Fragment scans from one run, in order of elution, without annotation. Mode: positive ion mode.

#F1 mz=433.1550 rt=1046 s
415.3137,0.04
378.0217,0.02
377.1112,0.82
335.2067,1.00
322.9368,0.04
321.0477,0.28
279.1034,0.30
271.1985,0.14
245.0250,0.06
223.0323,0.06
215.1467,0.10
159.0674,0.03

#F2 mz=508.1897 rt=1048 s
490.3488,0.02
463.0233,1.00
461.9673,0.04
461.2623,0.02
445.1220,0.77
371.1010,0.52
367.2867,0.38
297.0670,0.25
281.0167,0.02
223.0250,0.17
166.9149,0.09
148.9880,0.12

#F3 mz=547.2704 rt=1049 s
530.3010,0.50
529.2418,1.00
518.9978,0.04
511.4345,0.03
503.3375,0.07
502.3636,0.07
491.1943,0.12
489.3946,0.07
488.3913,0.13
487.4309,0.10
484.3148,0.05
473.3375,0.05
466.3158,0.05
460.3371,0.13
459.3053,0.05
449.2994,0.11
445.3431,0.04
442.3810,0.09
441.3826,0.07
407.3201,0.05
362.3610,0.04
359.3854,0.06
353.2194,0.04
340.3846,0.04
307.1732,0.03
281.1950,0.03
221.1511,0.03
184.1247,0.06

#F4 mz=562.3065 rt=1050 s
545.2149,0.16
544.2791,1.00
528.3937,0.08
526.3202,0.11
519.4066,0.08
518.4981,0.08
517.3832,0.19
516.6587,0.08
506.2429,0.22
504.3276,0.25
503.1688,0.70
502.1058,0.29
499.0770,0.45
481.3979,0.19
478.5514,0.07
475.3045,0.45
464.2910,0.07
461.2626,0.19
457.2424,0.26
450.7805,0.07
445.1856,0.12
441.1988,0.09
421.2176,0.12
380.1955,0.09
368.0519,0.07
341.2597,0.07
333.9404,0.11
123.0168,0.08

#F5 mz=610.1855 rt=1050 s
464.2139,0.02
418.9930,0.15
415.0343,0.06
400.9825,0.25
355.0680,0.93
344.9755,0.16
339.0363,0.03
326.9646,0.04
299.0603,0.45
285.0082,1.00
281.0498,0.30
268.9777,0.04
266.9976,0.15
239.0941,0.28
225.0420,0.08
221.0831,0.53
184.0724,0.27
167.0548,0.09
149.0441,0.47
147.0649,0.03
100.1119,0.04
91.0578,0.03

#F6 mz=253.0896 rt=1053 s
236.1959,0.07
235.1059,1.00
233.1080,0.03
225.1089,0.05
217.1791,0.29
212.1697,0.06
211.0729,0.64
210.1619,0.04
209.1297,0.06
207.1638,0.11
197.1172,0.12
195.0185,0.63
193.0944,0.20
191.2159,0.03
179.2155,0.03
177.0357,0.03
171.2106,0.06
169.0912,0.09
165.1499,0.05
155.2012,0.03
143.1032,0.02
141.1593,0.07
139.1067,0.02
137.1197,0.03
123.0361,0.06
121.0929,0.04
111.1115,0.03
99.0269,0.02

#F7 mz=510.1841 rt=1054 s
492.4008,0.07
465.0293,1.00
464.0100,0.09
462.5268,0.03
447.1120,0.80
446.3073,0.04
373.0536,0.42
372.0611,0.05
371.0610,0.04
299.0334,0.14
298.0974,0.05
297.0729,0.06
224.9721,0.06
224.0022,0.03
223.0243,0.07
183.9943,0.04
169.0257,0.02
166.9443,0.05
150.9666,0.02
148.9711,0.08

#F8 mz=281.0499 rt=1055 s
268.1046,0.02
266.0922,0.04
265.1772,0.04
264.2619,0.25
263.2243,1.00
253.1775,0.02
246.0950,0.04
245.2300,0.40
237.7576,0.04
235.2574,0.09
223.2516,0.07
205.1957,0.08
199.0020,0.02
195.1533,0.02
193.2226,0.07
191.2000,0.05
183.1197,0.03
163.1996,0.02
153.1533,0.03
151.1297,0.04
149.1471,0.03
139.1107,0.04
138.1661,0.04
128.9578,0.02
121.1389,0.08
101.1157,0.02

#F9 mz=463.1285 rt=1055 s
307.0262,0.39
303.2056,0.37
216.2558,0.46
171.1375,1.00
113.0955,0.89
100.0317,0.40

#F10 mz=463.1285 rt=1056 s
455.4222,0.08
447.2139,0.91
446.3164,0.58
445.2562,0.12
431.3261,0.03
429.3365,0.03
428.4015,0.04
421.3496,0.03
419.3302,1.00
418.0378,0.05
405.2066,0.07
401.2401,0.09
400.3432,0.03
383.1375,0.03
376.2616,0.03
367.3035,0.04
348.2143,0.03
335.1634,0.03
334.1170,0.06
326.9297,0.03
321.2215,0.04
307.2489,0.10
295.0393,0.03
289.1589,0.07
171.1467,0.24
157.0657,0.03
141.1353,0.03
113.0583,0.26

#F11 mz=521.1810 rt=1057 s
512.9404,0.14
505.0158,0.05
504.3513,0.09
503.3512,1.00
502.3104,0.68
489.2892,0.14
477.3918,0.12
476.3460,0.14
475.3419,0.19
465.3420,0.06
463.4879,0.13
462.4446,0.05
461.3105,0.12
460.3897,0.12
459.4188,0.17
457.2399,0.04
455.9730,0.04
445.1855,0.08
427.2980,0.04
423.4070,0.05
415.2432,0.06
383.3841,0.04
372.1370,0.05
298.9014,0.04
287.1640,0.04
283.0209,0.07
185.0434,0.04
183.9958,0.33

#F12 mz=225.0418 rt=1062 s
216.9848,0.11
212.9882,0.11
211.0069,0.84
209.0278,1.00
207.1490,0.12
207.0224,0.09
197.0949,0.20
190.9984,0.13
180.1615,0.10
169.1886,0.09
123.1500,0.10
105.0331,0.33

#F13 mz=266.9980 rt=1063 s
250.1505,0.10
249.1779,1.00
248.1726,0.09
239.2167,0.19
235.1935,0.03
231.2398,0.21
230.2872,0.06
225.2404,0.07
221.2227,0.09
213.0721,0.02
211.1603,0.30
209.1893,0.03
207.1173,0.06
203.1523,0.02
195.1611,0.05
185.1783,0.02
179.1017,0.03
177.2187,0.03
169.1526,0.12
163.2113,0.02
155.0096,0.05
143.1131,0.02
141.1466,0.04
137.1241,0.07
123.0923,0.08
121.0792,0.03
109.0390,0.03
99.0148,0.05

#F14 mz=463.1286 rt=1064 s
454.8456,0.08
446.9430,0.03
446.2142,1.00
445.3580,0.99
444.7344,0.18
431.3727,0.05
428.2160,0.08
427.0598,0.04
426.0431,0.06
419.1614,0.09
418.3120,0.08
400.0737,0.08
389.1005,0.04
386.9905,0.05
381.1663,0.04
371.1769,0.22
366.4199,0.03
341.2770,0.06
333.3511,0.05
329.3744,0.06
323.2018,0.06
319.3668,0.03
305.2435,0.05
297.2137,0.17
269.2702,0.05
229.0309,0.03
223.1075,0.05
195.1415,0.05

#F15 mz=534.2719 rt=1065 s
517.7223,0.02
492.8781,0.18
475.8694,0.13
474.8683,0.46
433.8637,0.05
433.1521,1.00
415.8561,0.09
377.0896,0.25
347.9226,0.13
335.1748,0.20
322.9131,0.10
321.0261,0.07
317.9110,0.05
306.9192,0.07
304.9028,0.08
300.9076,0.08
295.0034,0.02
288.9067,0.15
279.1123,0.11
271.2031,0.06
268.8563,0.02
252.9392,0.02
219.9330,0.02
215.1404,0.04
190.9907,0.03
184.0730,0.03
154.9414,0.02
100.1120,0.02

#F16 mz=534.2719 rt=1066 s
489.2117,0.15
488.5471,0.03
478.1993,0.46
433.7401,0.05
433.1258,1.00

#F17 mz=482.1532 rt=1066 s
388.4258,0.16
369.9761,0.16
341.2970,0.76
283.1724,0.26
266.9912,0.21
250.9575,0.20
240.0964,0.23
209.2540,0.18
184.0732,0.32
155.9042,0.16
133.0854,0.45
104.1067,1.00

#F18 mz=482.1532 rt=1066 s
465.3490,0.66
464.3753,1.00
462.4734,0.04
437.4344,0.20
424.3531,0.02
422.3582,0.02
421.0995,0.03
419.2794,0.11
401.2709,0.02
341.3776,0.32
340.3067,0.04
339.3654,0.05
283.2058,0.17
240.1367,0.05
104.1224,0.04

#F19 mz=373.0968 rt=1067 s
357.0664,0.12
301.0566,0.10
287.0054,1.00
286.0091,0.17
285.0083,0.25
284.2657,0.14
283.2620,0.52
283.0465,0.08
270.9754,0.04
268.9952,0.13
267.9971,0.03
266.9963,0.05
259.9084,0.02
188.1634,0.02
184.7953,0.02
151.0410,0.02
149.0442,0.04
118.9840,0.02
104.0769,0.02
94.0288,0.02

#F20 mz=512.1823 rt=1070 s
495.4478,0.11
494.3465,0.12
493.3760,0.15
467.1380,1.00
466.4844,0.36
465.6697,0.06
464.6928,0.03
456.1121,0.08
455.1981,0.04
449.1355,0.97
448.1831,0.08
447.1775,0.02
431.3924,0.02
375.0836,0.33
374.0678,0.09
373.0766,0.17
301.1349,0.09
300.1273,0.03
299.1793,0.11
227.1096,0.03
225.0343,0.10
224.1059,0.02
223.0732,0.04
184.0940,0.07
169.0496,0.03
166.9949,0.03
150.9236,0.05
148.9660,0.04

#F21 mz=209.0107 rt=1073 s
194.8750,0.02
193.0161,0.24
192.2210,0.06
191.1435,1.00
182.1519,0.02
181.0241,0.04
177.0893,0.03
167.9332,0.04
167.1573,0.10
163.1360,0.12
153.0777,0.07
151.2002,0.10
149.1002,0.21
141.1594,0.04
135.1068,0.06
121.1587,0.10
110.1225,0.07
109.0465,0.07
91.0678,0.05
85.0649,0.02

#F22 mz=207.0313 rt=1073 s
207.0308,0.68
192.9777,0.02
189.1640,0.04
189.1261,0.02
165.0314,0.03
164.9293,0.11
163.0528,0.05
161.1308,0.03
149.0950,0.03
148.0303,0.02
125.0705,1.00

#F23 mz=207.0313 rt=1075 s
204.0092,0.05
194.0874,0.04
192.9638,0.06
190.1099,0.20
189.1444,1.00
188.0936,0.09
179.2158,0.14
177.0741,0.11
171.1153,0.19
165.9216,0.15
165.1253,0.36
163.1715,0.06
161.0870,0.13
147.0789,0.16
145.0325,0.05
143.1075,0.03
137.1161,0.20
134.9739,0.05
125.1536,0.13
120.9899,0.04
119.0875,0.03
95.0584,0.09
88.9984,0.03

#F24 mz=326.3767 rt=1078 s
309.2944,0.53
308.1357,0.79
290.3116,0.10
285.1252,0.04
284.1597,0.45
282.2032,0.11
281.1820,0.23
280.2171,0.11
269.1498,0.04
268.2599,0.11
267.2838,0.29
266.2307,0.31
264.1445,0.05
263.2570,0.16
252.2172,0.04
251.0369,1.00
249.1243,0.05
241.0655,0.05
219.9285,0.04
212.0832,0.04
206.2167,0.06
195.2282,0.07
194.1161,0.04
183.0985,0.15
175.1212,0.16
164.1341,0.03
163.1408,0.14
100.0944,0.04

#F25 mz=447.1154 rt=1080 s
431.0851,0.08
389.7027,0.03
361.0242,1.00
360.0265,0.19
359.0277,0.16
344.9897,0.03
343.0140,0.69
342.0167,0.11
341.0164,0.14
326.9816,0.03
225.0589,0.04
169.0486,0.03
167.0546,0.09
151.0408,0.15
150.0437,0.04
149.0439,0.37

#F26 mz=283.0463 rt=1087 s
283.0473,1.00
267.0145,0.02
266.0199,0.01
265.2712,0.01
264.2680,0.01
252.2659,0.01

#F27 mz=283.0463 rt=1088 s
269.0845,0.02
266.8693,0.42
265.1769,1.00
264.2143,0.15
253.2665,0.03
251.2125,0.03
247.1968,0.44
241.9950,0.03
241.2109,0.02
239.1129,0.03
237.2336,0.07
225.1211,0.08
223.0295,0.06
213.1135,0.03
207.0767,0.02
185.0992,0.02
179.1096,0.04
177.1373,0.06
170.1176,0.03
165.0382,0.05
163.1062,0.02
157.1474,0.02
155.1866,0.04
151.0827,0.04
139.1368,0.03
123.0776,0.04
113.1234,0.03
111.1107,0.02

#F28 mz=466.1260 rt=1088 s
449.3199,0.67
448.4957,0.39
447.4434,0.15
434.1708,0.03
433.3183,0.05
430.4019,0.07
424.4416,0.02
422.2950,0.07
421.3340,1.00
420.4608,0.05
411.4464,0.03
406.2573,0.04
403.2343,0.14
393.0960,0.04
388.2496,0.04
387.4273,0.05
350.4052,0.04
344.1678,0.02
336.2796,0.03
308.0864,0.03
307.1760,0.09
239.1882,0.16
234.9851,0.03
211.1356,0.03
209.0899,0.02
155.1741,0.02
141.1815,0.02

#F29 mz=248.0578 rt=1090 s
231.0634,0.17
225.1349,0.05
209.0396,0.05
206.9478,1.00
205.0714,0.11
204.0301,0.08
203.0331,0.04
192.9644,0.03
188.0379,0.03
185.1320,0.03
136.0333,0.04

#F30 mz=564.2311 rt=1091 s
548.1199,0.05
547.3497,0.35
546.4290,0.99
529.1185,0.05
528.4169,0.07
520.9365,0.04
519.4296,0.24
506.5153,0.05
505.4296,0.05
504.2492,0.19
501.3192,0.14
483.3469,0.05
479.1901,0.04
477.3407,0.05
476.0828,0.06
466.3951,0.09
465.4843,0.10
463.3963,0.06
459.2252,0.04
434.2538,0.09
423.3801,0.14
389.2215,0.07
364.2961,0.10
309.1186,0.04
295.1858,0.03
271.0991,0.03
185.0235,0.10
184.0025,1.00

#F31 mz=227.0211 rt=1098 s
210.8669,0.32
209.0883,1.00
195.1992,0.03
193.1192,0.03
191.1679,0.47
185.1700,0.03
184.1067,0.04
181.1352,0.09
169.1292,0.21
167.1756,0.10
149.0250,0.03
135.1315,0.05
121.1287,0.03
113.0605,0.08
71.0987,0.03

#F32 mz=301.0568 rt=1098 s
299.1053,0.09
296.2511,0.04
294.8253,0.06
292.7043,0.05
283.2036,0.06
277.8239,0.08
276.9095,0.08
268.0591,0.05
258.8964,0.11
240.2308,1.00
216.8982,0.04
151.8830,0.05
90.9725,0.04

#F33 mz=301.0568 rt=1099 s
285.1318,0.18
284.2350,0.16
283.2003,1.00
272.3165,0.02
271.2176,0.02
266.2465,0.02
265.1270,0.04
263.2683,0.04
259.9488,0.07
259.1487,0.12
257.3170,0.06
256.2272,0.17
255.2726,0.02
245.1802,0.05
243.0654,0.06
241.0720,0.09
240.1813,0.46
227.2736,0.08
223.0687,0.03
177.7921,0.02
107.0926,0.02

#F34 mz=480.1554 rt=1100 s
339.2881,0.15
273.0270,0.02
240.0986,0.33
184.0725,0.30
181.0253,0.24
124.9993,0.08
104.1067,1.00

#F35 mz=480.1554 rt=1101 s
463.2509,0.04
462.2910,1.00
461.4534,0.03
435.3071,0.11
434.3275,0.03
421.3643,0.03
420.4045,0.03
419.2796,0.06
417.3221,0.08
340.3832,0.02
339.2572,0.48
274.0875,0.07
272.9632,0.11
240.0374,0.19
184.0313,0.04
180.9264,0.14
104.0540,0.21

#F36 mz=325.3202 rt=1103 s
325.3231,1.00
309.9623,0.34
123.1167,0.27
109.1005,0.25

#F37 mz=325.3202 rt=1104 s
308.2202,0.12
307.2759,1.00
297.1682,0.05
296.2520,0.05
295.2866,0.04
293.2940,0.06
289.1820,0.12
284.0661,0.04
283.1578,0.08
282.3122,0.03
281.0880,0.05
280.2777,0.30
279.1996,0.15
269.2439,0.04
267.2354,0.19
265.3056,0.06
263.2406,0.02
255.2554,0.03
253.2361,0.09
237.1801,0.05
233.2003,0.04
227.2753,0.03
221.1876,0.02
211.1291,0.05
209.1267,0.03
165.1238,0.03
149.1735,0.04
137.0919,0.05

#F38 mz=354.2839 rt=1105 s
337.2204,0.32
336.3975,0.13
309.0785,0.05
294.0497,0.02
266.9432,0.19
175.0210,0.72
103.0393,1.00

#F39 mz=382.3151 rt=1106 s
365.2151,0.17
364.2978,0.64
349.3224,0.03
346.3168,0.03
339.2574,0.04
338.1890,0.03
337.2641,0.35
324.3380,0.02
323.1518,0.03
322.2412,0.06
319.2104,0.06
311.3291,0.03
308.3339,0.03
294.2862,0.05
284.2899,0.04
244.1582,0.03
237.1087,0.04
197.1802,0.02
175.0965,0.63
103.0431,1.00

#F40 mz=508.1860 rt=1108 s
490.3943,0.02
463.0222,1.00
461.9373,0.05
445.1166,0.73
371.8631,0.03
371.0912,0.46
367.3645,0.02
297.0747,0.21
223.0323,0.15
166.9919,0.10
148.9851,0.13

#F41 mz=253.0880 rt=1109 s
235.9773,0.05
235.1696,1.00
225.1668,0.06
217.2037,0.24
211.8729,0.03
210.9832,0.60
209.0728,0.02
207.1991,0.07
197.1060,0.07
195.0253,0.51
192.9872,0.09
179.1595,0.04
175.0392,0.03
169.0472,0.10
165.1422,0.02
155.0468,0.03
153.1250,0.04
151.1108,0.06
135.1356,0.02
111.0920,0.06
109.0721,0.03

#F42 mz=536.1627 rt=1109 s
503.1064,0.02
476.8689,0.15
451.8620,0.02
417.8553,0.12
415.0350,0.45
364.2593,0.06
359.0272,0.15
358.8433,0.03
355.0689,0.02
344.9748,0.24
341.0164,0.09
326.9642,0.06
320.9186,0.03
299.0606,1.00
281.0501,0.72
266.2829,0.03
239.0947,0.05
225.0417,0.04
223.0626,0.11
221.0836,0.12
184.0726,0.15
173.0800,0.26
167.0548,0.13
149.0443,0.53
147.0650,0.04
99.0437,0.03

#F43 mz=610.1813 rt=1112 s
507.3204,0.05
418.9945,0.17
415.0337,0.09
400.9824,0.26
355.0682,1.00
344.9747,0.18
339.0375,0.03
326.9636,0.03
299.0605,0.45
285.0083,0.98
281.0497,0.35
268.9784,0.04
266.9972,0.15
239.0935,0.24
225.0417,0.08
221.0831,0.54
184.0720,0.11
167.0545,0.11
149.0441,0.43
147.0653,0.03

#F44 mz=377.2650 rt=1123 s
370.1228,0.04
361.1793,0.16
360.1762,0.35
359.2602,1.00
347.2872,0.04
341.3256,0.14
332.1587,0.17
331.1717,0.14
329.2598,0.03
327.1901,0.03
321.1116,0.42
319.2640,0.12
318.2784,0.04
317.2978,0.13
314.1527,0.07
303.3014,0.04
297.1378,0.04
289.2004,0.09
279.1980,0.07
265.1320,0.07
246.8740,0.10
243.2153,0.09
239.1284,0.03
235.1453,0.04
195.0427,0.39
135.0482,0.04
133.0445,0.05
99.1036,0.06

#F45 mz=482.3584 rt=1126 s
465.4108,0.36
464.2741,0.18
437.2078,0.10
423.3473,0.03
422.2154,0.04
421.2448,0.60
419.3479,0.06
361.1846,0.02
341.2820,0.04
184.0283,0.04
167.9100,0.07
104.0409,1.00

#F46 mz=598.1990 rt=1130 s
581.5120,0.24
580.3820,0.42
579.4672,0.06
564.4612,0.04
563.3207,0.05
553.2634,0.23
540.3327,0.08
538.2208,0.09
535.9636,0.06
535.0917,0.77
524.6412,0.04
521.8170,0.03
521.0206,1.00
517.4009,0.06
513.1893,0.07
503.1604,0.54
499.5930,0.05
495.4508,0.04
471.4808,0.03
461.3765,0.03
457.1595,0.03
421.3690,0.04
331.2892,0.04
298.9995,0.27
297.0289,0.15
281.0023,0.39
222.9821,0.12
184.1059,0.10

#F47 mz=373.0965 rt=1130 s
357.0656,0.25
301.0601,0.02
287.0052,0.31
286.0088,0.06
285.0082,0.10
284.2651,0.21
283.2619,1.00
268.9941,0.05
197.0391,0.03
196.0387,0.04
195.0346,0.03

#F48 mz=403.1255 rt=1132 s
367.1018,0.02
342.9962,0.03
284.2651,0.30
283.2619,1.00
264.0132,0.02
221.9958,0.02
202.2159,0.07
184.0452,0.02
137.9931,0.03
135.0621,0.02

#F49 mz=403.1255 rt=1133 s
386.1911,0.02
385.2035,0.15
359.3025,0.02
358.2751,0.04
343.2713,0.09
339.2986,0.02
329.1351,0.12
313.3141,0.02
284.3464,0.18
283.2632,1.00
255.1329,0.02
202.2070,0.07

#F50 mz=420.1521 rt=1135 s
403.2666,0.33
402.2712,0.14
401.3382,0.04
375.1702,0.05
360.2231,0.07
357.1703,0.04
339.1994,0.02
276.1033,0.05
275.0473,0.06
266.2306,1.00
171.1133,0.13
127.1037,0.04

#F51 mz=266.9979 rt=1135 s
266.9978,1.00
250.9660,0.02
249.1827,0.01
236.9450,0.01
196.0093,0.01
169.0850,0.01
123.0807,0.01
116.9677,0.01
109.1003,0.01
98.9839,0.01

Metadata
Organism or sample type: Mus musculus
Mass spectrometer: LTQ Orbitrap Velos Pro
Preparation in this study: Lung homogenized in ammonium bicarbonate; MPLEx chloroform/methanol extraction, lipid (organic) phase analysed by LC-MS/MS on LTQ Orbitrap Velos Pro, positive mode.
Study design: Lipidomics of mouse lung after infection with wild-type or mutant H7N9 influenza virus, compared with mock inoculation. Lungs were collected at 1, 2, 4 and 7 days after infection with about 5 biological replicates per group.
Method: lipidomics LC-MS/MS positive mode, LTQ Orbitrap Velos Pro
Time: 2 days
Material: lung
Title: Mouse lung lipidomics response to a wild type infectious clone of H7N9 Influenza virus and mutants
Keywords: omics, lipidomics, H7N9
Repository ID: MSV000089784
